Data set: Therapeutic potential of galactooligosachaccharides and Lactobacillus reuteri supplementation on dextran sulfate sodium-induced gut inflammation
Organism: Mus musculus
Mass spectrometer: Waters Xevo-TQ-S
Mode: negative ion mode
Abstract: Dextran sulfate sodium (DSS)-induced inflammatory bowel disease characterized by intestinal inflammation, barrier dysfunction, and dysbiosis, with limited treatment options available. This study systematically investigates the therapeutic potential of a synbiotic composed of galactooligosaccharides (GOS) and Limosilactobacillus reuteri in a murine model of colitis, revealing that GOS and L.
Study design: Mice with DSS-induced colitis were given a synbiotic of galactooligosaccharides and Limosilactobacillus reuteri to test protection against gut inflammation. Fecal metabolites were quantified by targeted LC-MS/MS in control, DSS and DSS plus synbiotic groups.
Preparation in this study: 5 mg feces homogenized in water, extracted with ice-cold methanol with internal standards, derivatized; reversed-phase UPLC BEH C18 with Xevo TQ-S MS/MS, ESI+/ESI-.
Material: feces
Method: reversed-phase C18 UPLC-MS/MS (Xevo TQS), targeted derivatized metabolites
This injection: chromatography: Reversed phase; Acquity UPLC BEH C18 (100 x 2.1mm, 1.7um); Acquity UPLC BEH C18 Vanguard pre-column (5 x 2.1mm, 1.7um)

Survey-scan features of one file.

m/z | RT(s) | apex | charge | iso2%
278.100 | 495 | 9.9e3 | - | -
264.100 | 495 | 1.5e5 | - | -
599.000 | 496 | 1.4e4 | - | -
528.000 | 496 | 6.8e4 | - | -
540.000 | 497 | 5.3e4 | - | -
360.400 | 497 | 8.5e3 | - | -
357.400 | 497 | 2.0e6 | - | -
599.000 | 501 | 3.7e3 | - | -
278.100 | 501 | 1.0e3 | - | -
528.000 | 502 | 1.0e5 | - | -
542.200 | 503 | 3.5e4 | - | -
281.100 | 503 | 7.1e3 | - | -
526.080 | 503 | 4.8e3 | - | -
278.100 | 504 | 8.6e3 | - | -
540.000 | 504 | 5.2e4 | - | -
547.200 | 506 | 2.3e3 | - | -
526.080 | 508 | 7.0e4 | - | -
540.000 | 510 | 1.1e6 | - | -
528.000 | 510 | 4.7e4 | - | -
264.100 | 510 | 1.7e4 | - | -
357.400 | 510 | 5.8e3 | - | -
603.000 | 510 | 3.2e4 | - | -
599.000 | 511 | 5.3e4 | - | -
281.100 | 512 | 1.7e3 | - | -
264.100 | 513 | 1.5e4 | - | -
357.400 | 514 | 6.1e3 | - | -
528.000 | 514 | 4.4e4 | - | -
526.080 | 515 | 1.6e4 | - | -
360.400 | 515 | 2.6e4 | - | -
264.100 | 516 | 1.5e4 | - | -
357.400 | 517 | 1.6e3 | - | -
278.100 | 517 | 5.1e4 | - | -
360.400 | 519 | 4.2e3 | - | -
357.400 | 519 | 3.5e3 | - | -
599.000 | 520 | 2.6e3 | - | -
528.000 | 520 | 8.5e3 | - | -
540.000 | 521 | 1.5e5 | - | -
278.100 | 521 | 2.4e4 | - | -
360.400 | 521 | 1.1e4 | - | -
498.100 | 522 | 1.1e4 | - | -
264.100 | 522 | 3.1e3 | - | -
526.080 | 522 | 4.3e3 | - | -
498.100 | 523 | 3.7e3 | - | -
528.000 | 524 | 3.4e3 | - | -
360.400 | 524 | 1.6e4 | - | -
278.100 | 526 | 1.6e4 | - | -
357.400 | 526 | 5.5e3 | - | -
264.100 | 528 | 1.3e5 | - | -
502.100 | 528 | 1.3e6 | - | -
498.100 | 528 | 3.3e4 | - | -
542.200 | 528 | 1.5e6 | - | -
540.000 | 529 | 1.1e5 | - | -
360.400 | 529 | 1.6e4 | - | -
528.000 | 529 | 3.6e3 | - | -
526.080 | 530 | 7.5e3 | - | -
281.100 | 531 | 3.0e3 | - | -
278.100 | 532 | 2.2e4 | - | -
357.400 | 533 | 3.8e3 | - | -
540.000 | 534 | 1.3e5 | - | -
603.000 | 535 | 7.2e2 | - | -
278.100 | 535 | 1.8e4 | - | -
357.400 | 536 | 2.4e3 | - | -
547.200 | 536 | 4.4e3 | - | -
526.080 | 537 | 1.3e4 | - | -
526.080 | 539 | 8.5e3 | - | -
542.200 | 540 | 7.9e6 | - | -
278.100 | 542 | 3.1e5 | - | -
526.080 | 543 | 9.3e2 | - | -
528.000 | 543 | 1.1e4 | - | -
264.100 | 544 | 2.2e4 | - | -
357.400 | 544 | 5.8e3 | - | -
547.200 | 545 | 1.2e5 | - | -
360.400 | 546 | 3.6e3 | - | -
264.100 | 546 | 2.1e4 | - | -
526.080 | 547 | 9.0e3 | - | -
599.000 | 549 | 5.9e3 | - | -
498.100 | 550 | 3.1e4 | - | -
526.080 | 551 | 9.1e3 | - | -
528.000 | 551 | 1.6e4 | - | -
542.200 | 552 | 1.9e7 | - | -
264.100 | 552 | 5.2e4 | - | -
278.100 | 554 | 2.5e4 | - | -
547.200 | 555 | 1.6e3 | - | -
540.000 | 555 | 4.6e6 | - | -
281.100 | 556 | 2.1e3 | - | -
278.100 | 557 | 1.2e4 | - | -
526.080 | 558 | 5.5e3 | - | -
550.100 | 558 | 4.4e5 | - | -
526.080 | 560 | 1.1e4 | - | -
278.100 | 560 | 8.2e3 | - | -
550.100 | 564 | 9.3e5 | - | -
264.100 | 564 | 1.2e4 | - | -
542.200 | 565 | 2.1e5 | - | -
278.100 | 565 | 9.6e3 | - | -
357.400 | 567 | 5.8e3 | - | -
281.100 | 568 | 4.3e3 | - | -
278.100 | 568 | 9.1e3 | - | -
540.000 | 571 | 9.0e5 | - | -
264.100 | 571 | 2.4e5 | - | -
278.100 | 571 | 1.3e4 | - | -
